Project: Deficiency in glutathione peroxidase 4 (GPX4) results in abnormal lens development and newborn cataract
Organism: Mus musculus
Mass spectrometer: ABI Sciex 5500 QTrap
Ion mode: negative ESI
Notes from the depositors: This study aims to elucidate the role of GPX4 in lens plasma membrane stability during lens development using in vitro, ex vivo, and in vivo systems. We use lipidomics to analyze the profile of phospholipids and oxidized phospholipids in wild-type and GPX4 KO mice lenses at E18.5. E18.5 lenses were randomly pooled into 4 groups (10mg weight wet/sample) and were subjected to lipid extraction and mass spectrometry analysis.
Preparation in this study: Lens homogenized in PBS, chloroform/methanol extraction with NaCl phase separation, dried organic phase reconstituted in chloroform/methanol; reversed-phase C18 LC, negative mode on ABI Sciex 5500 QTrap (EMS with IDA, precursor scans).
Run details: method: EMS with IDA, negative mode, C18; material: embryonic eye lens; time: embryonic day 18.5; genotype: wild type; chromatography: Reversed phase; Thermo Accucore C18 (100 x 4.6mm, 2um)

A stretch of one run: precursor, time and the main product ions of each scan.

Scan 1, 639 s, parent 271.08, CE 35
strong (>30%): 250.40 186.47 204.33 230.54 210.27 206.47
medium (5-30%): 182.48 202.24 200.40 230.09 146.30 222.38 224.43 227.64

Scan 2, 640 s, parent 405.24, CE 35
strong (>30%): 316.48 384.38 364.37 344.44 304.38 324.36 300.39 185.44 240.41 171.44 260.48 280.26 358.52
medium (5-30%): 386.53

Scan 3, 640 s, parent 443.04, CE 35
strong (>30%): 402.43 362.39 422.37 342.42 318.33 382.43 298.38
medium (5-30%): 358.41 374.27 334.64 322.44 356.41 314.36 300.61

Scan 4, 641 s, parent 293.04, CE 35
strong (>30%): 274.24 192.59 235.39 248.46
medium (5-30%): 220.34 272.38 252.28 232.33 191.62 212.56 238.21 246.42 158.10 152.49

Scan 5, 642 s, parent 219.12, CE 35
strong (>30%): 172.41
medium (5-30%): 198.28 156.36
weak (<5%): 218.98

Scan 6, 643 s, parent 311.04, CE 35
strong (>30%): 290.43 250.47 270.36 274.30 222.46 226.29 292.33
medium (5-30%): 242.40 182.52 202.72 196.08 246.47 198.34 180.94

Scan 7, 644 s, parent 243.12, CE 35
strong (>30%): 222.41 130.48 243.26 202.45 182.48 154.33 128.22 178.43 214.53
medium (5-30%): 194.05 198.52 224.39 182.03 116.38

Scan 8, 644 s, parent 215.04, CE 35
strong (>30%): 156.44 155.47 154.35
medium (5-30%): 194.49 128.64 157.25 158.22
weak (<5%): 171.05

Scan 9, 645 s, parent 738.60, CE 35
strong (>30%): 534.49 490.57 638.64 552.67 454.54 226.59 594.60 698.66 738.80 302.52 494.53 514.53 612.70 720.59

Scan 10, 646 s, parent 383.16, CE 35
strong (>30%): 362.39 342.47 322.42 302.41 258.42 238.28
medium (5-30%): 318.39 278.58 298.27 314.29 334.50 294.17 230.51 208.21

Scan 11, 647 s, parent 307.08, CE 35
strong (>30%): 266.39 286.44 152.38
medium (5-30%): 182.33 154.25 246.50 238.29 240.39 248.52 202.33 190.29 216.39 214.24 267.71

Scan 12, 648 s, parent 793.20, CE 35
strong (>30%): 792.91 692.76 392.40
medium (5-30%): 455.27 436.49 510.44 604.56 648.45 650.52 772.80 486.59 464.56 332.36 538.48

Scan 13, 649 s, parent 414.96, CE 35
strong (>30%): 394.42 354.49 374.41 334.34 310.33 328.39
medium (5-30%): 250.35 306.43 266.53 396.50 326.49 288.56 308.47 330.44

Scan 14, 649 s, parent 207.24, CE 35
strong (>30%): 186.25 162.35 166.43 146.45
medium (5-30%): 140.34 117.84 187.03 158.18 116.07 118.30 160.32 178.84 121.44
weak (<5%): 204.91

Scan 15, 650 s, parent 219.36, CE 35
strong (>30%): 172.39
medium (5-30%): 156.36 171.60 198.42 155.18

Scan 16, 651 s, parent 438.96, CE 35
strong (>30%): 398.42 378.43 358.46 418.48 314.59 334.45 350.50 354.41 332.49
medium (5-30%): 330.53 338.39 374.42 306.31 274.60

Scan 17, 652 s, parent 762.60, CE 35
strong (>30%): 563.20 762.28 328.66 561.07 434.98 762.78 618.54 484.33 578.66 445.92 464.25 558.37 472.56 524.58

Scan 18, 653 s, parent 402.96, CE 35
strong (>30%): 382.33 298.18 342.53 322.41 362.40 302.28 278.20 318.46
medium (5-30%): 316.48 314.37 384.13 338.37 319.28 334.31

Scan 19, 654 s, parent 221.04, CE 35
strong (>30%): 154.38 156.48 200.31 144.36 176.34 104.25 180.26
medium (5-30%): 116.52 132.44 128.29 160.45 152.04 112.24 124.32

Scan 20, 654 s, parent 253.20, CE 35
strong (>30%): 232.40
medium (5-30%): 208.33 190.43 204.39 212.39 144.42 206.64 172.90 166.30 192.34 148.29 164.21 253.59 168.26

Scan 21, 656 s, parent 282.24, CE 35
strong (>30%): 261.51 282.20 241.40 221.59
medium (5-30%): 199.32 177.44 171.46 242.23 234.36 217.33 198.33 201.36 220.21 218.41

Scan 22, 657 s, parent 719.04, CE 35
strong (>30%): 618.70 512.42 698.52 658.83 554.51 494.60 678.74 430.33 312.50 422.48
medium (5-30%): 410.49 426.34 450.46 490.42

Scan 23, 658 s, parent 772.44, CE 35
strong (>30%): 772.48 688.65
medium (5-30%): 280.58 309.01 496.44 548.40 570.60 692.63 252.60 555.84 483.46 628.67 362.54 564.47

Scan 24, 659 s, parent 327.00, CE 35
strong (>30%): 306.40 242.30
medium (5-30%): 266.41 222.40 286.31 246.26 298.41 214.39 220.33 258.32 308.38 218.52 278.29 238.55

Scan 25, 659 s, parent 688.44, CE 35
strong (>30%): 472.67 252.48 226.32 688.60 322.42 588.28
medium (5-30%): 390.32 412.44 370.46 438.31 628.70 298.36 306.69 394.50

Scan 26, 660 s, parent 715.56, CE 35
strong (>30%): 715.52
medium (5-30%): 253.69 406.55 669.01 426.79 300.00 373.62 547.66 472.64 470.42 500.28 491.51 571.44 523.55

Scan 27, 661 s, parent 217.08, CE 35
strong (>30%): 196.34 156.29 176.38
medium (5-30%): 170.54 148.09 120.04 112.41 132.22 170.22 144.34 166.39 172.30 152.26 140.47

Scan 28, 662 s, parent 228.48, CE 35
strong (>30%): 228.38
medium (5-30%): 208.38 180.14 188.51 140.33 160.40
weak (<5%): 184.33 142.36 210.02 167.49 122.26 164.18 112.29 166.38

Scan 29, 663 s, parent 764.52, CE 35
strong (>30%): 563.20 764.64 565.18 764.16 724.71 600.50 302.65 456.82 480.50 498.36 618.69
medium (5-30%): 368.29 520.56 580.65

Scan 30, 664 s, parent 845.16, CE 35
strong (>30%): 600.64 824.59 542.16 620.62 844.89 740.74 571.08 460.36 545.19 602.57 310.19 514.43 346.32 640.73
